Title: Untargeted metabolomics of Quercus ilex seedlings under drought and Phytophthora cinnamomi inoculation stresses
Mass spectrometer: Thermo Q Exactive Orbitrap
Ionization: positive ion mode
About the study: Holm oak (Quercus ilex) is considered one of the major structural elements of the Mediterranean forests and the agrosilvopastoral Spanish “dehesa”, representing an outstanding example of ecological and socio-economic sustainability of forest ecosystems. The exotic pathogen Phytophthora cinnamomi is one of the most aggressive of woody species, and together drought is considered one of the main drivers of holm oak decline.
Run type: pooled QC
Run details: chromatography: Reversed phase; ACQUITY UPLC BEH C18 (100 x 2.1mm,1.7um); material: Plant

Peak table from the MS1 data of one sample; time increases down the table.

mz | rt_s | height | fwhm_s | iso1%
250.1409 | 600 | 3.5e6 | 2 | 14
322.2711 | 600 | 3.4e6 | 2 | 18
249.1820 | 600 | 1.8e6 | 2 | -
286.3100 | 600 | 1.7e6 | 3 | 19
725.3648 | 600 | 1.7e6 | 2 | 44
476.2763 | 601 | 2.2e6 | 2 | 25
281.2471 | 601 | 8.0e6 | 2 | 18
299.2576 | 601 | 4.7e6 | 2 | 18
319.2239 | 601 | 2.3e6 | 3 | 20
140.0679 | 601 | 1.8e6 | 41 | -
316.2841 | 601 | 1.7e6 | 2 | 17
337.2044 | 601 | 1.4e6 | 2 | -
307.2602 | 601 | 3.3e6 | 3 | 21
242.2837 | 602 | 1.9e6 | 3 | 22
355.3676 | 602 | 1.5e6 | 3 | 24
228.2318 | 602 | 3.9e6 | 2 | 14
250.2136 | 602 | 2.1e6 | 2 | 14
274.2136 | 603 | 3.2e6 | 6 | 16
252.2317 | 603 | 1.4e6 | 6 | 20
194.1147 | 603 | 4.3e6 | 2 | 9
497.3595 | 604 | 1.9e6 | 7 | 35
277.1374 | 604 | 1.1e7 | 2 | 30
532.3471 | 604 | 9.6e6 | 2 | 32
497.3099 | 604 | 3.8e6 | 2 | 26
553.2763 | 604 | 2.9e6 | 2 | 28
599.2727 | 604 | 2.7e6 | 2 | 34
335.2573 | 604 | 2.3e6 | 2 | 22
261.2209 | 604 | 1.6e6 | 2 | -
341.3044 | 604 | 2.1e6 | 2 | 25
363.2862 | 605 | 7.6e6 | 2 | 25
262.2137 | 605 | 2.4e6 | 3 | 18
240.2317 | 605 | 2.3e6 | 2 | 17
394.3284 | 605 | 2.4e6 | 2 | 27
518.3232 | 606 | 9.2e6 | 2 | 28
104.1067 | 606 | 6.5e6 | 2 | 6
540.3050 | 606 | 4.5e6 | 2 | 26
278.6387 | 606 | 3.7e6 | 3 | 33
483.3800 | 606 | 1.9e6 | 3 | 27
125.9860 | 606 | 9.3e6 | 66 | -
333.2758 | 606 | 1.8e6 | 2 | 20
476.2762 | 607 | 2.5e6 | 3 | 26
338.2657 | 607 | 1.5e6 | 2 | -
162.9912 | 607 | 2.9e6 | 187 | -
149.0056 | 607 | 1.3e6 | 37 | -
250.2136 | 608 | 3.3e6 | 2 | 16
228.2318 | 608 | 3.1e6 | 2 | 15
352.2451 | 609 | 3.2e6 | 2 | 23
701.3706 | 609 | 4.9e6 | 2 | 38
359.1716 | 609 | 1.8e6 | 2 | 50
455.3511 | 609 | 1.4e6 | 3 | 29
355.2837 | 609 | 1.4e6 | 2 | 26
277.1374 | 610 | 9.4e6 | 2 | 30
532.3471 | 610 | 8.9e6 | 2 | 31
473.3617 | 610 | 2.8e6 | 2 | 27
599.2728 | 610 | 2.4e6 | 2 | 32
553.2764 | 610 | 2.4e6 | 2 | 37
261.2208 | 610 | 1.8e6 | 2 | 20
605.2897 | 610 | 1.3e6 | 2 | 29
345.2394 | 610 | 7.7e6 | 2 | 19
305.2446 | 610 | 3.4e6 | 44 | 23
429.3178 | 610 | 1.4e6 | 7 | 24
283.2627 | 611 | 3.3e6 | 3 | 17
463.2656 | 611 | 8.4e6 | 5 | 26
323.2550 | 611 | 5.3e6 | 2 | 19
739.3802 | 611 | 2.1e6 | 2 | 46
312.1840 | 612 | 5.5e6 | 2 | 16
477.4381 | 612 | 4.8e6 | 2 | 33
266.1875 | 612 | 2.1e6 | 2 | 18
381.2755 | 613 | 4.1e6 | 2 | 22
194.1148 | 613 | 7.7e6 | 2 | 11
368.2189 | 613 | 4.9e6 | 3 | 21
187.1325 | 613 | 3.2e6 | 2 | 11
398.3007 | 613 | 1.5e6 | 2 | -
210.1096 | 613 | 1.4e6 | 2 | -
306.2399 | 613 | 1.4e6 | 2 | -
109.1010 | 613 | 2.7e6 | 2 | -
165.1120 | 613 | 1.7e6 | 2 | -
362.1995 | 614 | 2.6e6 | 3 | 20
261.2208 | 614 | 2.5e6 | 4 | 19
316.2031 | 614 | 5.3e6 | 5 | 23
240.2316 | 614 | 1.8e6 | 2 | -
520.3387 | 614 | 2.2e6 | 2 | 27
262.2137 | 614 | 2.1e6 | 2 | -
384.1926 | 615 | 5.8e6 | 2 | 27
701.3705 | 615 | 4.2e6 | 2 | 39
359.1715 | 615 | 1.5e6 | 2 | 48
250.0857 | 615 | 1.4e6 | 2 | 22
200.1641 | 615 | 1.4e6 | 2 | -
297.2395 | 615 | 2.6e6 | 4 | 18
90.9764 | 615 | 8.2e6 | 39 | -
369.2757 | 615 | 1.5e6 | 3 | 26
288.2293 | 616 | 1.3e6 | 2 | -
477.3329 | 616 | 4.2e6 | 3 | 33
263.1976 | 616 | 1.5e6 | 2 | -
341.2655 | 616 | 6.6e6 | 3 | 18
385.2915 | 617 | 7.7e6 | 3 | 18
497.3591 | 617 | 5.3e6 | 3 | 36
312.3618 | 617 | 4.8e6 | 3 | 22
380.3363 | 617 | 2.1e6 | 4 | -
429.3177 | 617 | 7.8e6 | 3 | 25
353.2673 | 617 | 3.3e6 | 2 | 23
424.3623 | 617 | 2.2e6 | 3 | 25
391.2237 | 617 | 1.6e6 | 1 | -
370.2944 | 617 | 1.5e6 | 2 | -
473.3438 | 618 | 4.6e6 | 4 | 28
468.3884 | 618 | 2.8e6 | 3 | 34
512.4146 | 618 | 2.7e6 | 3 | 30
556.4407 | 618 | 1.6e6 | 3 | 34
539.3178 | 618 | 1.0e7 | 2 | 32
517.3700 | 618 | 2.7e6 | 4 | 30
278.1453 | 618 | 2.0e6 | 2 | -
561.3962 | 618 | 1.7e6 | 4 | 30
368.2189 | 618 | 2.4e6 | 2 | 21
194.1147 | 619 | 8.1e6 | 2 | 8
188.1277 | 619 | 4.1e6 | 2 | 14
285.2896 | 619 | 3.1e6 | 2 | -
187.1324 | 619 | 2.9e6 | 2 | -
109.1009 | 619 | 2.8e6 | 2 | -
165.1120 | 619 | 2.4e6 | 2 | -
210.1095 | 619 | 1.7e6 | 2 | -
306.2397 | 619 | 1.6e6 | 2 | -
398.3005 | 619 | 1.4e6 | 2 | -
605.4849 | 619 | 1.3e6 | 2 | 50
507.4873 | 619 | 9.9e6 | 2 | 34
292.2031 | 619 | 6.9e6 | 3 | 19
237.2208 | 619 | 4.2e6 | 2 | 17
344.2164 | 619 | 3.1e6 | 2 | 22
354.1718 | 619 | 1.8e6 | 2 | -
219.2102 | 619 | 1.6e6 | 2 | -
406.1869 | 619 | 1.6e6 | 2 | -
322.2222 | 619 | 1.5e6 | 2 | -
554.3807 | 619 | 1.3e6 | 3 | 35
347.1714 | 620 | 2.2e6 | 2 | 25
677.3704 | 620 | 4.9e6 | 2 | 35
520.3386 | 620 | 3.5e6 | 2 | 29
104.1067 | 620 | 3.3e6 | 2 | -
279.6462 | 620 | 1.8e6 | 2 | -
542.3206 | 620 | 1.6e6 | 2 | -
284.3304 | 620 | 1.4e6 | 3 | -
333.2393 | 621 | 3.5e6 | 4 | 21
302.2448 | 621 | 2.6e6 | 2 | -
277.2133 | 621 | 2.3e6 | 2 | -
478.2918 | 621 | 1.6e6 | 2 | 25
270.3150 | 621 | 3.7e6 | 3 | 18
313.1768 | 621 | 3.3e6 | 2 | -
179.0700 | 621 | 1.4e6 | 2 | -
325.2343 | 622 | 9.9e6 | 2 | 18
353.2678 | 622 | 7.0e6 | 2 | 23
370.2944 | 622 | 5.1e6 | 2 | 20
391.2236 | 622 | 3.5e6 | 2 | 21
437.2201 | 622 | 2.5e6 | 2 | 26
326.1995 | 622 | 1.3e6 | 3 | -
253.2132 | 622 | 6.1e6 | 2 | 15
425.2865 | 622 | 3.6e6 | 2 | 24
367.2811 | 622 | 2.6e6 | 4 | 22
430.3882 | 623 | 5.5e6 | 2 | 30
278.1452 | 623 | 1.5e6 | 2 | -
539.3179 | 623 | 1.1e7 | 2 | 30
376.3178 | 623 | 6.1e6 | 3 | 25
374.3022 | 623 | 5.4e6 | 3 | 24
336.3254 | 623 | 1.9e6 | 3 | 25
745.4118 | 624 | 1.8e6 | 3 | 49
352.3204 | 624 | 1.5e6 | 3 | 25
275.2576 | 624 | 3.6e6 | 2 | 17
315.2524 | 624 | 3.5e6 | 2 | 20
439.3022 | 624 | 2.4e6 | 2 | -
292.2840 | 624 | 1.5e6 | 2 | -
335.2550 | 624 | 3.0e6 | 2 | 21
505.2527 | 624 | 1.3e6 | 2 | -
385.2916 | 625 | 1.2e7 | 2 | 24
162.9912 | 625 | 2.5e6 | 2 | -
380.3363 | 625 | 2.0e6 | 2 | 23
336.3101 | 625 | 1.9e6 | 2 | -
319.2837 | 625 | 1.7e6 | 2 | -
363.3096 | 625 | 1.4e6 | 2 | -
429.3177 | 625 | 8.4e6 | 2 | 23
677.3706 | 625 | 7.6e6 | 2 | 36
497.3590 | 625 | 6.9e6 | 3 | 34
473.3438 | 625 | 5.0e6 | 2 | 24
517.3699 | 625 | 2.9e6 | 2 | 30
347.1715 | 625 | 2.5e6 | 2 | 38
331.2836 | 625 | 2.1e6 | 2 | -
561.3962 | 625 | 2.0e6 | 2 | 33
424.3623 | 625 | 1.9e6 | 2 | 24
468.3885 | 625 | 1.5e6 | 3 | 29
465.2813 | 625 | 1.5e6 | 4 | 26
479.3486 | 625 | 1.4e6 | 7 | -
605.4223 | 625 | 1.4e6 | 2 | 38
512.4146 | 625 | 1.7e6 | 2 | 31
556.4409 | 625 | 1.4e6 | 2 | 26
90.9764 | 627 | 9.4e6 | 9 | -
357.2029 | 627 | 4.6e6 | 2 | 21
309.2392 | 627 | 1.5e6 | 2 | -
162.9912 | 627 | 2.6e6 | 3 | -
75.0439 | 627 | 7.6e6 | 25 | -
425.3768 | 628 | 7.4e6 | 2 | 31
311.3052 | 628 | 3.6e6 | 3 | 21
325.3204 | 628 | 3.2e6 | 2 | 27
319.2223 | 628 | 2.4e6 | 4 | -
184.1692 | 628 | 1.6e6 | 3 | -
297.2899 | 628 | 1.4e6 | 2 | -
370.2320 | 628 | 7.5e6 | 2 | 20
245.2258 | 628 | 4.4e6 | 2 | 21
348.3002 | 628 | 3.9e6 | 3 | 27
348.2377 | 628 | 3.6e6 | 2 | 29
339.3366 | 628 | 2.2e6 | 2 | 26
432.2025 | 628 | 2.1e6 | 2 | -
380.1870 | 628 | 2.1e6 | 2 | 28
438.2190 | 628 | 1.8e6 | 2 | 18
75.5601 | 628 | 1.7e6 | 3 | -
323.3045 | 628 | 1.6e6 | 2 | 23
299.2365 | 628 | 1.5e6 | 2 | 39
198.1849 | 628 | 1.4e6 | 2 | -
311.2549 | 628 | 8.6e6 | 3 | 18
79.0751 | 628 | 3.3e6 | 29 | -
318.2187 | 629 | 1.2e7 | 4 | -
162.9912 | 629 | 2.8e6 | 4 | -
580.3960 | 629 | 1.8e6 | 3 | -
829.5056 | 629 | 2.9e6 | 2 | 54
515.3181 | 629 | 1.7e6 | 2 | 31
350.3256 | 629 | 2.9e6 | 4 | 20
151.0961 | 629 | 1.4e6 | 3 | -
522.3543 | 630 | 5.1e6 | 2 | 27
531.3856 | 630 | 3.8e6 | 4 | 33
280.6544 | 630 | 3.0e6 | 2 | 29
351.2496 | 630 | 3.0e6 | 2 | 20
544.3362 | 630 | 2.9e6 | 2 | 26
339.2498 | 630 | 2.4e6 | 2 | 23
575.4116 | 630 | 2.3e6 | 5 | 34
377.3252 | 630 | 1.6e6 | 4 | -
487.3595 | 630 | 8.8e6 | 3 | 25
482.4041 | 630 | 5.1e6 | 3 | 30
438.3779 | 630 | 5.0e6 | 3 | 22
394.3518 | 630 | 4.9e6 | 4 | 22
277.2132 | 630 | 3.5e6 | 2 | 17
526.4302 | 630 | 3.4e6 | 4 | 32
570.4563 | 630 | 2.0e6 | 4 | 35
326.2449 | 630 | 1.9e6 | 2 | 28
90.9764 | 631 | 9.4e6 | 5 | -
104.1067 | 631 | 9.1e6 | 3 | 6
496.3387 | 631 | 7.4e6 | 2 | 28
518.3205 | 631 | 4.2e6 | 2 | 25
267.6465 | 631 | 3.5e6 | 2 | 30
497.3591 | 631 | 2.6e6 | 2 | 29
377.2654 | 631 | 6.7e6 | 2 | 22
349.2705 | 631 | 6.6e6 | 2 | 21
327.2886 | 631 | 2.3e6 | 2 | -
616.5262 | 632 | 2.2e6 | 2 | 41
306.2188 | 632 | 1.9e6 | 3 | -
454.2917 | 632 | 1.7e6 | 2 | -
399.2409 | 632 | 8.4e6 | 2 | 22
439.3562 | 632 | 6.6e6 | 2 | 33
383.3259 | 632 | 5.7e6 | 2 | 25
405.2579 | 632 | 4.6e6 | 2 | 19
265.2521 | 632 | 4.3e6 | 2 | 23
501.3540 | 632 | 4.3e6 | 4 | 32
352.2152 | 632 | 3.3e6 | 2 | 22
604.5262 | 632 | 3.3e6 | 2 | 40
651.5519 | 632 | 3.2e6 | 2 | 34
332.3152 | 632 | 3.0e6 | 2 | -
346.3308 | 632 | 2.9e6 | 2 | 18
360.3465 | 632 | 1.6e6 | 2 | 24
615.4218 | 632 | 1.6e6 | 3 | 41
325.2344 | 632 | 1.3e6 | 3 | -
315.2888 | 632 | 9.5e6 | 2 | 21
353.2444 | 632 | 6.8e6 | 3 | 23
476.4087 | 632 | 1.8e6 | 2 | -
423.3611 | 633 | 2.4e6 | 2 | 42
441.3719 | 633 | 1.1e7 | 2 | 33
541.3335 | 634 | 4.3e6 | 2 | 32
162.9913 | 634 | 2.7e6 | 5 | -
337.3066 | 634 | 8.7e6 | 2 | 19
515.3180 | 634 | 3.9e6 | 2 | 29
339.2499 | 634 | 3.8e6 | 2 | 19
301.2008 | 635 | 3.4e6 | 2 | 24
364.1688 | 635 | 1.6e6 | 2 | -
385.1655 | 635 | 1.5e6 | 2 | -
391.1823 | 635 | 1.4e6 | 2 | -
256.2630 | 635 | 1.3e7 | 2 | 19
323.1952 | 635 | 1.0e7 | 2 | 16
104.1067 | 635 | 6.0e6 | 2 | -
522.3544 | 635 | 4.5e6 | 2 | 33
363.1836 | 635 | 4.1e6 | 2 | 21
301.2134 | 635 | 3.6e6 | 2 | 17
544.3363 | 635 | 2.8e6 | 2 | 27
279.2315 | 635 | 2.8e6 | 2 | -
333.1504 | 635 | 2.6e6 | 2 | 24
372.3101 | 635 | 1.7e6 | 2 | -
393.2393 | 635 | 1.7e6 | 2 | -
280.6544 | 635 | 2.3e6 | 2 | 27
501.3541 | 636 | 1.8e6 | 2 | 43
441.2815 | 636 | 1.7e6 | 5 | 27
365.2656 | 636 | 1.3e6 | 2 | -
497.3591 | 636 | 2.5e6 | 3 | 34
328.2604 | 637 | 8.0e6 | 4 | 21
306.2786 | 637 | 2.6e6 | 2 | 24
322.2711 | 637 | 1.8e6 | 2 | 22
351.2498 | 637 | 2.2e6 | 2 | -
140.0679 | 637 | 1.3e6 | 14 | -
191.1790 | 638 | 3.0e6 | 3 | -
439.3562 | 638 | 9.8e6 | 3 | 35
479.3486 | 638 | 6.3e6 | 5 | 33
541.3345 | 638 | 3.5e6 | 2 | 29
75.0439 | 638 | 8.9e6 | 15 | -
101.0081 | 638 | 4.1e6 | 97 | -
340.2152 | 639 | 9.0e6 | 2 | 18
294.2189 | 639 | 4.3e6 | 2 | 26
207.1739 | 639 | 3.2e6 | 3 | 17
511.5187 | 639 | 2.7e6 | 2 | 41
90.9764 | 639 | 1.2e7 | 8 | -
151.0049 | 639 | 8.8e6 | 214 | 6
372.2414 | 639 | 1.6e6 | 2 | -
476.4088 | 639 | 1.4e6 | 3 | 29
162.9913 | 639 | 2.8e6 | 4 | -
335.2549 | 639 | 2.4e6 | 3 | 19
736.6201 | 640 | 1.3e6 | 2 | 48
441.3720 | 640 | 1.1e7 | 2 | 31
423.3612 | 640 | 7.0e6 | 2 | 32
376.3177 | 640 | 4.9e6 | 2 | 23
458.3980 | 640 | 2.8e6 | 2 | 34
457.3666 | 640 | 2.7e6 | 3 | 38
497.3384 | 640 | 1.5e6 | 3 | 34
543.3346 | 640 | 5.3e6 | 2 | 38
533.2841 | 640 | 1.6e6 | 3 | 25
325.2707 | 641 | 5.0e6 | 3 | 17
90.9764 | 641 | 1.2e7 | 2 | -
369.2967 | 641 | 1.1e7 | 3 | 24
413.3229 | 641 | 9.9e6 | 3 | 22
457.3491 | 641 | 7.4e6 | 3 | 25
353.2655 | 641 | 7.0e6 | 2 | 23
501.3751 | 641 | 3.6e6 | 4 | 28
220.9341 | 641 | 3.0e6 | 23 | -
152.9467 | 641 | 2.3e6 | 34 | -
545.4011 | 641 | 1.7e6 | 4 | 33
408.3674 | 642 | 2.2e6 | 3 | 23
348.2864 | 642 | 1.6e6 | 2 | -
364.3415 | 642 | 1.4e6 | 3 | -
496.4198 | 642 | 1.4e6 | 3 | 37
303.2313 | 642 | 1.4e6 | 2 | -
290.2448 | 642 | 4.5e6 | 2 | -
452.3935 | 642 | 1.6e6 | 3 | 33
268.2632 | 642 | 4.9e6 | 2 | 20
314.3251 | 642 | 1.4e6 | 3 | -
301.2521 | 643 | 8.9e6 | 2 | 56
434.2182 | 643 | 5.2e6 | 3 | 21
321.2374 | 643 | 3.1e6 | 4 | -
582.4121 | 643 | 2.1e6 | 3 | -
370.2241 | 643 | 1.6e6 | 3 | -
418.2021 | 643 | 1.5e6 | 3 | -
392.1940 | 643 | 1.5e6 | 2 | -
647.5020 | 643 | 7.1e6 | 2 | 35
382.2028 | 643 | 6.5e6 | 2 | 24
441.8877 | 643 | 6.1e6 | 2 | 73
350.2531 | 643 | 5.5e6 | 3 | 33
440.2351 | 643 | 4.6e6 | 2 | 24
382.2791 | 643 | 4.5e6 | 2 | 23
341.3523 | 643 | 4.2e6 | 3 | 26
247.2415 | 643 | 3.9e6 | 2 | 23
76.0639 | 643 | 3.6e6 | 3 | -
70.5685 | 643 | 3.2e6 | 2 | -
288.2865 | 643 | 2.7e6 | 2 | 24
502.2051 | 643 | 2.4e6 | 3 | -
390.1975 | 643 | 2.1e6 | 3 | -
582.5233 | 643 | 1.9e6 | 1 | 90
631.5245 | 643 | 1.8e6 | 1 | -
413.2213 | 643 | 1.7e6 | 3 | -
73.2393 | 643 | 1.7e6 | 2 | -
361.2339 | 643 | 1.6e6 | 3 | -
322.2325 | 643 | 1.5e6 | 3 | -
283.2957 | 643 | 1.4e6 | 3 | -
723.1587 | 643 | 1.4e6 | 1 | -
226.2158 | 643 | 1.3e6 | 2 | -
75.0439 | 644 | 7.6e6 | 2 | -
313.3202 | 644 | 6.5e6 | 3 | -
327.3358 | 644 | 4.5e6 | 3 | 22
325.3211 | 644 | 4.2e6 | 3 | 20
482.3822 | 644 | 2.4e6 | 2 | -
320.2343 | 644 | 1.3e7 | 4 | -
356.2792 | 644 | 2.1e6 | 3 | -
273.1660 | 644 | 1.9e6 | 2 | -
350.3156 | 644 | 1.7e6 | 3 | -
485.3592 | 645 | 3.3e6 | 2 | 36
634.5369 | 645 | 2.2e6 | 2 | 41
379.2811 | 646 | 6.0e6 | 2 | 24
415.2360 | 646 | 3.6e6 | 2 | 21
331.2836 | 646 | 2.3e6 | 2 | -
348.3100 | 646 | 2.0e6 | 2 | -
449.3380 | 646 | 1.6e6 | 2 | 28
573.5320 | 646 | 1.6e6 | 2 | 49
369.2395 | 646 | 1.4e6 | 2 | 22
90.9764 | 648 | 1.3e7 | 6 | -
319.1939 | 648 | 2.4e6 | 2 | 16
489.4018 | 648 | 2.3e6 | 2 | 36
325.2109 | 648 | 1.5e6 | 2 | -
365.1993 | 648 | 1.5e6 | 2 | -
330.2761 | 649 | 1.1e7 | 2 | 21
308.2942 | 649 | 3.8e6 | 2 | 25
457.3489 | 649 | 2.6e6 | 2 | 25
501.3749 | 649 | 1.8e6 | 2 | 28
395.2550 | 649 | 1.4e6 | 2 | 26
